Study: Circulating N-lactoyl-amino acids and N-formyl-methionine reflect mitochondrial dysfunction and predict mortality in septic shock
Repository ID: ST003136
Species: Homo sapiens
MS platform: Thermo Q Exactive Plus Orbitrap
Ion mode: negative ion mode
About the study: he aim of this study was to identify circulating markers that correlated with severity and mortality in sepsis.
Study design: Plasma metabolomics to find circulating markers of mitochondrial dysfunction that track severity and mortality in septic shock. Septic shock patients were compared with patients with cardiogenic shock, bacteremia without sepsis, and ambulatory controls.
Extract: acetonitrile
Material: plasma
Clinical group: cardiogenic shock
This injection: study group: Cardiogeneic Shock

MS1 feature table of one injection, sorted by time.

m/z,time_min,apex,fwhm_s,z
123.027,2.00,4.8e4,7,-
629.342,2.00,4.6e4,12,-
96.970,2.00,4.5e4,16,-
457.265,2.00,4.4e4,13,-
239.092,2.00,4.4e4,19,-
374.082,2.00,4.1e4,14,-
166.984,2.00,4.0e4,8,-
541.287,2.00,3.8e4,7,-
517.287,2.02,5.0e5,17,1
125.036,2.02,2.3e5,14,-
392.289,2.02,2.0e5,25,1
127.076,2.02,1.9e5,24,-
606.343,2.02,1.7e5,19,-
544.298,2.02,1.2e5,17,-
545.318,2.02,1.1e5,12,-
249.055,2.02,1.1e5,20,-
716.371,2.02,7.5e4,20,-
434.291,2.02,7.3e4,23,-
102.020,2.02,6.4e4,14,-
143.035,2.02,6.4e4,13,-
584.293,2.02,5.7e4,18,-
590.881,2.02,4.9e4,30,-
158.939,2.02,4.7e4,16,-
677.400,2.02,4.7e4,6,-
294.099,2.02,4.2e4,11,-
410.987,2.04,1.0e5,5,-
119.050,2.04,4.8e4,20,-
198.041,2.04,4.3e4,10,-
138.875,2.06,5.6e4,15,-
242.970,2.06,5.1e4,5,-
581.218,2.06,4.9e4,8,-
514.259,2.06,4.1e4,18,-
588.324,2.08,1.3e5,18,-
285.708,2.08,7.3e4,13,-
757.323,2.08,6.9e4,11,-
136.877,2.08,4.6e4,14,-
391.286,2.10,7.5e5,26,-
89.025,2.10,6.7e5,78,-
605.339,2.10,6.6e5,18,-
649.366,2.10,5.5e5,19,1
221.130,2.10,3.0e5,15,1
557.282,2.10,2.1e5,15,1
375.605,2.10,2.0e5,12,-
330.979,2.10,1.5e5,13,-
671.269,2.10,1.2e5,11,-
676.376,2.10,1.0e5,20,-
713.297,2.10,1.0e5,12,-
329.658,2.10,9.6e4,11,-
627.242,2.10,9.4e4,10,-
709.266,2.10,9.1e4,8,-
711.263,2.10,9.0e4,11,-
298.685,2.10,8.3e4,9,-
447.206,2.10,7.1e4,23,-
797.318,2.10,6.7e4,13,-
667.238,2.10,6.3e4,9,-
226.961,2.10,5.9e4,8,-
176.850,2.10,5.9e4,12,-
583.216,2.10,5.3e4,7,-
287.705,2.10,5.2e4,12,-
607.345,2.10,4.7e4,15,-
243.135,2.10,4.4e4,8,-
371.609,2.10,4.1e4,11,-
273.041,2.10,4.1e4,8,-
841.344,2.10,4.0e4,11,-
623.211,2.10,3.9e4,6,-
621.213,2.10,3.9e4,6,-
477.150,2.10,3.8e4,6,-
189.004,2.12,8.6e5,11,1
296.114,2.12,4.6e5,20,1
337.004,2.12,4.1e5,9,1
117.019,2.12,3.8e5,13,-
433.087,2.12,3.6e5,14,1
645.334,2.12,3.0e5,19,1
689.360,2.12,2.9e5,19,1
160.843,2.12,2.7e5,9,-
737.418,2.12,2.7e5,20,1
601.308,2.12,2.6e5,18,1
733.387,2.12,2.6e5,20,1
161.009,2.12,2.5e5,11,-
411.011,2.12,2.3e5,7,-
268.930,2.12,2.1e5,11,-
270.928,2.12,2.0e5,12,-
451.307,2.12,1.8e5,26,1
228.954,2.12,1.7e5,9,-
249.161,2.12,1.7e5,14,-
328.981,2.12,1.4e5,14,-
179.844,2.12,1.3e5,14,-
162.841,2.12,1.3e5,9,-
181.842,2.12,1.3e5,14,-
296.687,2.12,1.2e5,11,-
669.271,2.12,1.2e5,11,-
409.013,2.12,1.2e5,7,-
380.000,2.12,1.1e5,8,-
715.295,2.12,1.1e5,11,-
378.038,2.12,1.1e5,12,-
378.002,2.12,1.1e5,9,-
376.040,2.12,1.0e5,13,-
413.009,2.12,1.0e5,7,-
625.244,2.12,9.7e4,10,-
218.896,2.12,8.5e4,8,-
